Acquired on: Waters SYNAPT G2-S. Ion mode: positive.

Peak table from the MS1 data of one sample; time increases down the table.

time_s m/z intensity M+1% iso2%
704 180.101 1.9e2 - -
708 632.113 1.7e3 - -
708 357.146 1.6e3 - -
708 633.108 1.4e3 - -
708 233.078 1.0e3 - -
708 373.120 9.4e2 - -
708 109.076 7.7e2 - -
708 156.081 4.0e2 - -
708 305.159 3.6e2 - -
708 250.869 3.5e2 - -
708 682.795 3.4e2 - -
708 386.843 2.5e2 - -
708 604.779 2.4e2 - -
708 149.024 2.0e2 - -
713 485.304 7.0e2 - -
713 259.114 5.0e2 - -
713 389.094 4.3e2 - -
713 333.151 3.7e2 - -
713 380.897 2.8e2 - -
713 332.100 2.8e2 - -
713 493.121 2.4e2 - -
713 173.108 1.9e2 - -
713 338.342 1.9e2 - -
716 427.257 5.9e2 - -
716 469.327 5.4e2 - -
716 485.298 4.4e2 - -
716 149.108 4.1e2 - -
716 666.828 3.9e2 - -
716 360.361 3.7e2 - -
716 425.132 3.0e2 - -
716 232.168 2.3e2 - -
716 447.901 2.3e2 - -
721 669.464 5.3e2 - -
721 220.111 5.1e2 - -
721 190.098 3.4e2 - -
721 174.103 3.3e2 - -
721 216.835 2.6e2 - -
721 231.083 2.5e2 - -
721 181.072 2.4e2 - -
721 192.175 2.2e2 - -
721 331.104 1.9e2 - -
724 779.144 7.6e2 - -
724 355.152 6.0e2 - -
724 377.176 3.1e2 - -
724 171.063 2.8e2 - -
724 399.248 2.7e2 - -
728 354.285 8.9e2 - -
728 780.150 6.2e2 - -
728 781.148 5.8e2 - -
728 130.066 5.5e2 - -
728 277.104 3.6e2 - -
728 720.522 2.7e2 - -
728 122.072 2.5e2 - -
728 256.263 1.9e2 - -
728 183.114 1.7e2 - -
732 758.219 6.8e2 74 48
732 410.851 4.5e2 - -
732 377.123 3.7e2 - -
732 845.690 2.8e2 - -
732 336.126 2.1e2 - -
732 269.210 2.0e2 - -
736 178.133 3.9e2 - -
736 449.198 3.6e2 - -
736 100.076 3.4e2 - -
736 338.107 3.1e2 - -
736 221.076 3.0e2 - -
736 203.129 3.0e2 - -
736 614.812 2.6e2 - -
736 259.093 2.1e2 - -
741 663.449 1.0e3 - -
741 136.113 7.8e2 - -
741 152.119 7.0e2 - -
741 166.109 4.6e2 - -
741 178.135 3.0e2 - -
741 354.894 2.6e2 - -
741 154.097 2.5e2 - -
744 138.103 1.1e3 - -
744 179.118 3.4e2 - -
744 206.190 2.9e2 - -
744 199.094 2.9e2 - -
744 178.159 2.4e2 - -
744 165.101 2.4e2 - -
744 776.791 2.2e2 - -
744 445.166 1.9e2 - -
744 257.100 1.8e2 - -
749 194.129 4.7e2 - -
749 350.258 4.5e2 - -
749 305.156 4.4e2 - -
749 705.508 4.2e2 - -
749 430.243 3.9e2 - -
749 640.821 3.8e2 - -
749 291.157 3.0e2 - -
749 362.150 2.6e2 - -
749 172.111 2.6e2 - -
749 361.235 2.3e2 - -
752 201.073 1.2e3 - -
752 231.120 5.9e2 - -
752 175.098 3.5e2 - -
752 243.083 3.4e2 - -
752 831.676 3.2e2 - -
752 191.030 2.2e2 - -
752 174.091 2.0e2 - -
756 331.209 7.9e2 - -
756 139.123 5.6e2 - -
756 125.071 5.2e2 - -
756 285.132 4.6e2 - -
756 180.114 3.9e2 - -
756 766.757 2.9e2 - -
756 792.765 2.7e2 - -
756 127.087 2.3e2 - -
756 342.268 1.9e2 - -
760 218.108 8.3e2 - -
760 229.105 4.9e2 - -
760 289.126 4.6e2 - -
760 410.846 3.7e2 - -
760 240.004 3.5e2 - -
760 347.130 3.2e2 - -
760 156.044 3.0e2 - -
760 368.424 3.0e2 - -
760 279.192 2.6e2 - -
760 219.109 2.4e2 - -
764 125.108 1.4e3 - -
764 257.136 1.3e3 - -
764 111.092 9.3e2 - -
764 166.098 7.8e2 - -
764 236.168 5.6e2 - -
764 135.092 3.8e2 - -
764 164.107 3.4e2 - -
764 251.125 3.1e2 - -
764 274.098 3.0e2 - -
764 191.129 2.6e2 - -
768 224.031 3.7e2 - -
768 132.080 3.3e2 - -
768 360.364 3.2e2 - -
768 789.638 2.9e2 - -
768 120.082 2.8e2 - -
768 182.190 2.7e2 - -
768 262.114 2.6e2 - -
768 130.158 2.2e2 - -
768 192.137 2.0e2 - -
772 301.161 8.4e2 - -
772 153.113 5.0e2 - -
772 377.119 4.7e2 - -
772 305.159 4.5e2 - -
772 164.144 4.4e2 - -
772 247.169 4.2e2 - -
772 303.105 3.9e2 - -
772 402.356 3.6e2 - -
772 245.115 3.0e2 - -
772 444.246 2.9e2 - -
772 152.023 2.9e2 - -
772 400.218 2.7e2 - -
772 122.072 2.6e2 - -
772 284.331 2.3e2 - -
777 123.092 1.5e3 - -
777 271.152 1.0e3 - -
777 333.095 7.6e2 - -
777 150.128 6.5e2 - -
777 381.111 6.2e2 - -
777 139.087 4.7e2 - -
777 255.121 4.1e2 - -
777 153.102 4.0e2 - -
777 167.118 3.4e2 - -
777 150.092 3.2e2 - -
777 165.104 3.2e2 - -
777 401.216 2.9e2 - -
777 188.119 2.9e2 - -
777 250.865 2.6e2 - -
777 214.254 2.5e2 - -
780 467.204 2.0e3 - -
780 179.064 1.4e3 18 -
780 123.941 8.4e2 - -
780 185.115 7.9e2 - -
780 325.270 3.8e2 - -
780 228.233 3.7e2 - -
780 329.192 3.5e2 - -
780 269.137 2.6e2 - -
784 174.128 1.3e3 - -
784 483.178 1.1e3 - -
784 247.166 9.0e2 - -
784 178.122 6.1e2 - -
784 283.225 5.4e2 - -
784 415.153 5.4e2 - -
784 201.111 4.6e2 - -
784 287.148 4.3e2 - -
784 163.124 4.0e2 - -
784 457.265 3.5e2 - -
784 494.813 2.0e2 - -
788 137.108 1.1e3 - -
788 215.089 7.8e2 - -
788 250.868 5.3e2 - -
788 107.061 4.6e2 - -
788 289.154 4.5e2 - -
788 318.124 4.0e2 - -
788 305.154 3.9e2 - -
788 274.171 3.7e2 - -
788 449.197 3.1e2 - -
788 271.116 2.9e2 - -
788 259.151 2.8e2 - -
792 216.923 1.5e3 - -
